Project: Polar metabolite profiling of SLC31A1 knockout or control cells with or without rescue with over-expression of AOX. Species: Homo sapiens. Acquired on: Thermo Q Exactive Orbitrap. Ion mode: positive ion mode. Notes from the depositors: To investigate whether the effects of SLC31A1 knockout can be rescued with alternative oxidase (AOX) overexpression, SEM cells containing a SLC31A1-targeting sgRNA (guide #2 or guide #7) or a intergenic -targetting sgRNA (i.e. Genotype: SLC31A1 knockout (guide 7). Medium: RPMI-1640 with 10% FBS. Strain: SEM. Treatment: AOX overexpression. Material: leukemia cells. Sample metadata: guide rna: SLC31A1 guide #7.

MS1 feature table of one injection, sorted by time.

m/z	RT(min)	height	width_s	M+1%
361.075	9.72	9.4e4	86	-
202.071	9.72	6.7e4	34	-
205.191	9.72	6.6e4	54	-
544.152	9.72	6.5e4	9	-
414.103	9.72	6.4e4	10	-
176.055	9.72	5.8e4	19	-
256.030	9.72	5.1e4	15	-
292.102	9.72	4.4e4	19	-
140.011	9.75	2.1e5	15	-
166.063	9.75	1.9e5	18	-
128.143	9.75	1.7e5	120	-
414.123	9.75	1.3e5	67	-
436.107	9.75	1.1e5	90	-
232.070	9.75	1.0e5	18	-
350.107	9.75	9.4e4	60	-
124.039	9.75	8.2e4	36	-
461.358	9.75	7.4e4	72	-
155.082	9.75	7.2e4	7	-
320.073	9.75	7.0e4	10	-
262.092	9.75	6.5e4	24	-
321.081	9.75	5.3e4	12	-
320.060	9.77	1.6e5	19	-
331.065	9.77	1.1e5	25	-
250.988	9.77	7.3e4	391	-
386.128	9.77	6.1e4	47	-
165.114	9.77	5.9e4	191	-
224.076	9.80	1.8e5	44	-
622.027	9.80	9.2e4	7	-
425.128	9.80	8.5e4	30	-
215.066	9.80	6.4e4	22	-
149.071	9.80	5.8e4	63	-
135.102	9.80	4.4e4	18	-
410.128	9.82	1.8e5	39	-
277.055	9.82	1.7e5	22	-
932.095	9.82	1.5e5	10	44
602.155	9.82	1.3e5	21	-
332.097	9.82	1.2e5	21	-
245.077	9.82	1.1e5	13	-
115.123	9.82	1.1e5	52	-
451.021	9.82	1.0e5	21	-
600.048	9.82	9.0e4	12	-
292.114	9.82	8.4e4	30	-
72.044	9.82	8.2e4	13	-
302.086	9.82	7.4e4	9	-
407.117	9.82	7.3e4	24	-
374.106	9.82	7.2e4	34	-
309.226	9.82	7.1e4	85	-
146.045	9.82	7.0e4	27	-
149.067	9.82	5.3e4	7	-
136.039	9.82	5.2e4	28	-
463.106	9.82	4.8e4	31	-
597.999	9.82	4.2e4	15	-
140.034	9.82	4.1e4	9	-
310.112	9.82	4.1e4	12	-
468.133	9.82	3.7e4	9	-
491.032	9.85	2.3e5	18	30
266.087	9.85	2.1e5	70	-
308.097	9.85	2.1e5	34	21
239.066	9.85	1.9e5	19	-
205.082	9.85	1.4e5	13	-
660.041	9.85	1.3e5	13	32
235.056	9.85	1.1e5	24	-
214.071	9.85	1.0e5	15	-
242.066	9.85	9.1e4	21	-
156.029	9.85	9.0e4	24	-
512.160	9.85	8.4e4	19	-
489.114	9.85	8.3e4	12	-
182.045	9.85	7.7e4	18	-
347.024	9.85	7.5e4	12	-
445.097	9.85	7.1e4	16	-
174.076	9.85	7.1e4	56	-
473.132	9.85	6.6e4	51	-
137.065	9.85	6.6e4	33	-
450.004	9.85	6.5e4	19	-
462.054	9.85	6.2e4	13	-
216.050	9.85	5.8e4	65	-
127.039	9.85	5.7e4	48	-
97.027	9.85	5.4e4	16	-
295.084	9.85	5.3e4	18	-
155.034	9.85	4.9e4	38	-
129.066	9.85	4.4e4	15	-
402.086	9.87	2.9e5	6	-
347.096	9.87	2.8e5	18	-
642.029	9.87	2.4e5	15	32
446.093	9.87	2.2e5	7	-
384.076	9.87	2.1e5	7	-
247.092	9.87	1.5e5	7	-
357.080	9.87	1.4e5	47	-
167.068	9.87	1.4e5	13	-
877.039	9.87	1.4e5	15	-
148.056	9.87	1.2e5	7	-
752.064	9.87	1.1e5	13	-
465.991	9.87	1.1e5	19	-
352.123	9.87	1.0e5	18	-
253.067	9.87	9.4e4	21	-
451.119	9.87	8.3e4	21	-
233.077	9.87	8.2e4	44	-
410.072	9.87	8.0e4	24	-
509.042	9.87	6.9e4	22	-
85.028	9.87	6.3e4	22	-
